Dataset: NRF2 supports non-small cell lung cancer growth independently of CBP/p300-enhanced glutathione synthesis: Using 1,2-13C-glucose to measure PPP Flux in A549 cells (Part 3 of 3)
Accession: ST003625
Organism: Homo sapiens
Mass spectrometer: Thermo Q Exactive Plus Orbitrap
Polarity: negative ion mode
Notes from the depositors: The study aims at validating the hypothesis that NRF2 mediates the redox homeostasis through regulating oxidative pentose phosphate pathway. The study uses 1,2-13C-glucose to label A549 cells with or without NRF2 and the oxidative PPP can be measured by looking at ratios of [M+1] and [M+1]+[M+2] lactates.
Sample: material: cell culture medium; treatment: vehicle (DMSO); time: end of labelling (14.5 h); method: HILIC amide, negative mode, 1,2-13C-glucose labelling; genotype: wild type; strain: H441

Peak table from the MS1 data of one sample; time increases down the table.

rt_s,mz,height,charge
323,116.933,4.9e5,-
323,125.899,2.8e5,-
323,169.086,7.5e4,-
324,197.154,8.9e4,-
324,135.944,6.2e5,-
324,155.063,9.0e4,-
325,120.021,1.8e5,-
325,249.100,7.4e4,-
326,217.011,1.5e5,-
326,121.029,4.0e5,-
328,116.933,4.8e5,-
328,125.899,3.2e5,-
328,384.724,1.0e5,-
328,279.997,1.0e5,-
329,120.021,1.5e5,-
329,304.928,7.4e4,-
330,65.013,1.1e6,-
330,248.987,1.0e5,-
330,154.938,8.6e4,-
330,248.846,7.7e4,-
331,123.901,8.2e5,-
331,60.001,1.7e5,-
331,117.927,9.2e5,-
331,116.933,4.5e5,-
331,60.019,2.5e5,-
331,120.021,1.4e5,-
332,65.013,1.2e6,-
332,137.026,8.6e4,-
332,125.899,2.4e5,-
332,116.933,4.9e5,-
332,60.031,1.5e5,-
332,155.063,8.8e4,-
333,61.019,1.7e5,-
333,354.086,1.2e5,-
334,125.899,3.0e5,-
334,154.994,1.2e5,-
334,164.512,7.6e4,-
335,135.944,5.8e5,-
335,120.021,1.3e5,-
336,94.979,1.1e6,-
336,116.933,4.8e5,-
336,253.217,7.4e4,-
337,60.019,2.2e5,-
338,116.933,5.1e5,-
338,298.060,8.4e4,-
338,65.013,1.1e6,-
338,399.126,7.6e4,-
339,200.023,1.3e5,-
339,125.899,2.7e5,-
339,137.026,7.9e4,-
340,248.987,9.6e4,-
340,383.568,1.2e5,-
340,155.063,9.1e4,-
340,123.901,8.4e5,-
341,248.960,7.6e4,-
341,117.927,7.9e5,-
342,115.039,5.2e5,-
343,112.954,3.3e5,-
344,94.979,1.1e6,-
344,116.933,4.3e5,-
344,125.899,2.8e5,-
345,123.901,7.5e5,-
345,146.965,4.8e5,-
346,496.161,8.5e4,-
346,146.965,4.5e5,-
347,116.933,4.3e5,-
348,328.070,1.2e5,-
348,155.063,9.5e4,-
348,94.979,1.0e6,-
349,327.087,1.4e5,-
349,76.969,8.7e4,-
349,65.013,1.0e6,-
350,61.971,2.2e5,-
350,154.938,9.1e4,-
350,425.123,2.8e5,-
351,369.097,1.5e5,-
352,123.901,8.5e5,-
352,125.899,3.3e5,-
352,123.901,8.1e5,-
353,94.979,1.0e6,-
353,137.026,8.5e4,-
354,469.161,1.1e5,-
354,327.003,8.6e4,-
354,186.076,1.3e5,-
355,224.989,3.4e5,-
356,62.003,1.4e5,-
356,155.064,8.1e4,-
356,116.933,3.9e5,-
356,125.899,3.4e5,-
356,226.985,7.6e4,-
358,123.901,8.2e5,-
359,94.979,1.1e6,-
360,116.933,4.4e5,-
360,125.899,2.5e5,-
361,154.938,8.7e4,-
361,116.933,4.5e5,-
362,155.062,8.7e4,-
362,94.979,1.1e6,-
362,125.899,2.5e5,-
362,173.104,1.7e5,-
363,132.867,8.0e4,-
363,125.899,2.4e5,-
364,117.927,8.1e5,-
364,365.054,2.0e5,-
364,116.933,4.3e5,-
365,383.317,1.5e5,-
365,511.091,8.3e4,-
365,154.995,1.0e5,-
365,75.007,2.2e5,-
365,155.063,9.0e4,-
365,217.106,7.6e4,-
366,61.020,1.3e5,-
366,125.899,2.4e5,-
366,383.066,1.3e5,-
366,282.795,7.7e4,-
367,112.954,3.7e5,-
367,106.040,1.0e5,-
367,374.992,3.6e5,-
367,217.011,1.3e5,-
368,142.016,1.3e5,-
368,305.023,8.2e4,-
368,216.992,7.6e4,-
369,117.927,9.2e5,-
369,136.990,4.4e5,-
369,135.944,7.0e5,-
369,95.951,3.9e5,-
369,352.928,7.4e4,-
370,60.019,2.0e5,-
370,146.907,9.8e4,-
370,76.969,1.2e5,-
370,365.556,9.4e4,-
370,377.731,8.0e4,-
370,217.106,7.8e4,-
370,137.026,7.7e4,-
371,117.927,8.8e5,-
371,125.899,2.5e5,-
371,155.064,8.9e4,-
371,116.933,4.7e5,-
372,61.972,2.5e5,-
372,154.939,8.8e4,-
372,115.039,4.7e5,1
373,125.899,2.5e5,-
373,456.996,1.2e5,-
373,216.992,7.8e4,-
373,217.011,1.5e5,-
374,117.927,8.8e5,-
374,62.003,2.5e5,-
374,155.063,9.1e4,-
375,116.933,4.3e5,-
375,282.545,9.1e4,-
375,216.994,7.6e4,-
376,384.390,7.9e4,-
376,94.979,1.1e6,1
376,388.562,7.4e4,-
376,125.899,2.6e5,-
378,61.019,1.5e5,-
378,377.062,2.4e5,-
378,76.969,1.1e5,-
379,125.899,1.9e5,-
379,155.063,9.4e4,-
380,117.927,8.6e5,-
380,125.899,2.0e5,-
381,164.011,2.5e5,1
381,125.899,2.1e5,-
382,154.938,9.4e4,-
382,137.026,8.6e4,-
383,120.021,9.2e4,-
383,377.397,1.6e5,-
383,305.023,1.1e5,-
384,125.899,2.3e5,-
386,76.969,1.1e5,-
387,243.368,8.1e4,-
387,125.899,2.3e5,-
388,61.018,9.9e4,-
388,155.063,9.4e4,-
389,94.979,1.1e6,-
389,511.092,8.9e4,-
390,279.000,1.0e5,-
390,116.886,7.6e4,-
390,377.396,1.4e5,-
390,217.011,1.3e5,-
390,172.949,7.6e4,-
390,117.927,9.3e5,-
391,125.899,1.8e5,-
391,383.568,7.8e4,-
392,243.033,1.4e5,-
393,62.003,2.4e5,-
393,155.063,9.7e4,-
393,76.969,1.0e5,-
394,125.899,1.9e5,-
394,216.992,7.4e4,-
394,136.990,5.0e5,-
394,172.949,7.5e4,-
395,117.927,9.6e5,-
395,154.946,1.2e6,-
395,123.901,5.6e5,-
395,116.933,4.3e5,-
396,76.969,1.3e5,-
396,217.011,1.2e5,-
397,60.031,1.5e5,-
397,94.979,1.2e6,-
397,125.899,2.2e5,-
397,61.019,1.3e5,-
398,60.001,1.4e5,-
398,116.933,3.6e5,-
398,164.512,7.4e4,-
399,125.899,1.7e5,-
399,155.063,1.0e5,-
400,116.933,4.0e5,-
400,172.964,7.7e4,-
402,125.899,1.9e5,-
402,211.931,8.8e4,-
404,172.949,8.4e4,-
405,154.938,1.0e5,-
406,154.994,1.5e5,-
406,116.923,7.8e4,-
406,116.886,7.6e4,-
406,60.019,1.8e5,-
407,125.899,1.6e5,-
407,61.019,1.8e5,-
407,76.969,1.2e5,-
408,116.933,3.7e5,-
408,96.968,1.2e6,-
408,169.876,8.9e4,-
408,155.063,9.8e4,-
409,96.968,1.1e6,-
409,282.545,1.2e5,-
410,154.940,8.5e4,-
410,172.949,7.4e4,-
410,125.899,1.6e5,-
410,94.979,1.2e6,-
410,116.968,7.7e4,-
411,76.969,1.2e5,-
411,125.899,1.7e5,-
412,117.927,1.0e6,-
413,117.927,1.1e6,-
413,137.939,3.5e5,-
413,154.938,1.0e5,-
413,116.886,7.7e4,-
413,125.899,1.7e5,-
413,282.795,8.1e4,-
414,189.076,8.2e4,-
414,96.968,1.1e6,-
414,76.969,1.2e5,-
415,96.968,1.1e6,-
415,383.317,8.3e4,-
416,117.927,1.1e6,-
416,155.064,1.0e5,-
416,60.031,1.5e5,-
416,137.026,7.8e4,-
416,125.899,1.8e5,-
417,60.019,2.0e5,-
417,60.001,1.6e5,-
417,172.884,7.9e4,-
418,134.046,4.7e5,-
418,117.927,1.1e6,-
418,96.968,1.0e6,-
419,155.063,1.1e5,-
419,136.990,4.8e5,-
419,116.968,7.8e4,-
419,173.031,7.7e4,-
420,137.026,7.4e4,-
420,120.021,7.5e4,-
420,134.046,5.0e5,-
420,115.039,4.9e5,1
420,116.933,3.5e5,-
420,125.899,1.7e5,-
421,96.968,9.5e5,-
421,116.933,3.2e5,-
421,116.923,7.4e4,-
422,125.899,1.9e5,-
423,76.969,1.3e5,-
423,125.899,1.4e5,-
424,134.046,5.3e5,-
424,155.063,9.6e4,-
424,137.026,9.4e4,-
425,142.019,2.7e5,-
425,125.899,1.8e5,-
425,169.876,9.4e4,-
425,60.019,2.0e5,-
425,60.001,1.6e5,-
425,172.884,7.6e4,-
426,154.938,1.0e5,-
426,172.950,7.8e4,-
426,202.025,9.2e4,-
427,229.001,7.4e4,-
427,76.969,1.1e5,-
427,154.940,7.9e4,-
427,118.926,3.2e5,-
427,173.031,8.2e4,-
428,137.026,9.7e4,-
428,142.019,2.8e5,-
428,116.968,8.2e4,-
429,155.063,1.1e5,-
429,383.066,8.7e4,-
429,172.949,8.2e4,-
429,168.980,9.1e4,-
430,125.899,2.0e5,-
431,76.969,1.4e5,-
431,60.019,1.8e5,-
431,60.001,1.5e5,-
432,60.019,1.9e5,-
433,96.968,8.8e5,-
433,117.927,1.1e6,-
434,154.938,1.1e5,-
434,172.884,7.8e4,-
434,60.014,9.4e4,-
434,172.951,7.4e4,-
435,125.899,1.6e5,-
435,365.054,1.0e5,-
435,76.968,1.0e5,-
436,137.026,8.6e4,-
436,125.899,1.9e5,-
436,117.928,9.3e5,-
436,116.923,7.8e4,-
437,217.011,1.3e5,-
437,155.063,1.2e5,-
437,116.968,8.4e4,-
437,76.969,1.3e5,-
437,154.996,1.1e5,-
437,383.066,8.2e4,-
438,125.899,1.8e5,-
438,137.026,1.2e5,-
438,154.940,9.4e4,-
438,117.928,1.1e6,-
439,116.933,4.3e5,-
439,172.949,7.6e4,-
440,217.011,1.2e5,-
440,125.899,1.7e5,-
440,60.019,2.0e5,-
441,117.927,1.1e6,-
441,383.317,9.0e4,-
441,96.968,8.1e5,-
441,125.899,1.7e5,-
441,365.556,7.5e4,-
442,76.969,1.3e5,-
442,217.011,1.1e5,-
443,117.927,1.1e6,-
443,137.026,1.0e5,-
443,172.949,8.2e4,-
443,125.899,1.6e5,-
444,96.968,8.5e5,-
444,154.940,8.7e4,-
444,155.063,1.1e5,-
444,116.968,9.0e4,-
444,96.968,8.5e5,-
444,173.030,7.8e4,-
445,116.933,4.2e5,-
445,123.901,5.2e5,-
445,142.019,3.0e5,-
445,125.899,1.6e5,-
446,115.039,4.4e5,1
446,116.923,8.5e4,-
446,154.995,8.4e4,-
447,125.899,1.9e5,-
447,117.927,1.1e6,-
447,154.938,1.1e5,-
447,96.968,7.3e5,-
447,76.969,1.2e5,-
448,116.933,4.4e5,-
448,114.935,8.6e5,-
449,125.899,1.9e5,-
450,134.046,6.1e5,-
450,116.933,3.9e5,-
451,377.396,9.8e4,-
451,116.968,8.8e4,-
452,125.899,2.2e5,-
452,155.063,1.1e5,-
452,137.026,1.1e5,-
453,217.011,1.3e5,-
453,173.031,7.4e4,-
453,96.968,7.5e5,-
454,172.884,7.4e4,-
454,142.019,2.9e5,-
455,61.971,2.4e5,-
455,169.876,1.2e5,-
456,125.899,2.1e5,-
457,116.923,8.6e4,-
458,116.968,9.2e4,-
458,173.031,8.4e4,-
458,117.927,1.2e6,-
458,125.899,2.0e5,-
458,172.949,7.7e4,-
459,154.940,1.1e5,-
459,116.887,7.5e4,-
459,76.969,1.2e5,-
460,155.063,1.1e5,-
460,116.933,4.6e5,-
462,76.969,1.2e5,-
462,125.899,2.0e5,-
463,96.968,7.3e5,-
463,142.019,2.9e5,-
463,116.886,9.4e4,-
463,114.935,9.6e5,-
463,217.011,1.4e5,-
463,99.924,1.3e5,-
464,155.064,8.9e4,-
464,243.033,8.8e4,-
465,125.899,2.0e5,-
465,62.002,1.7e5,-
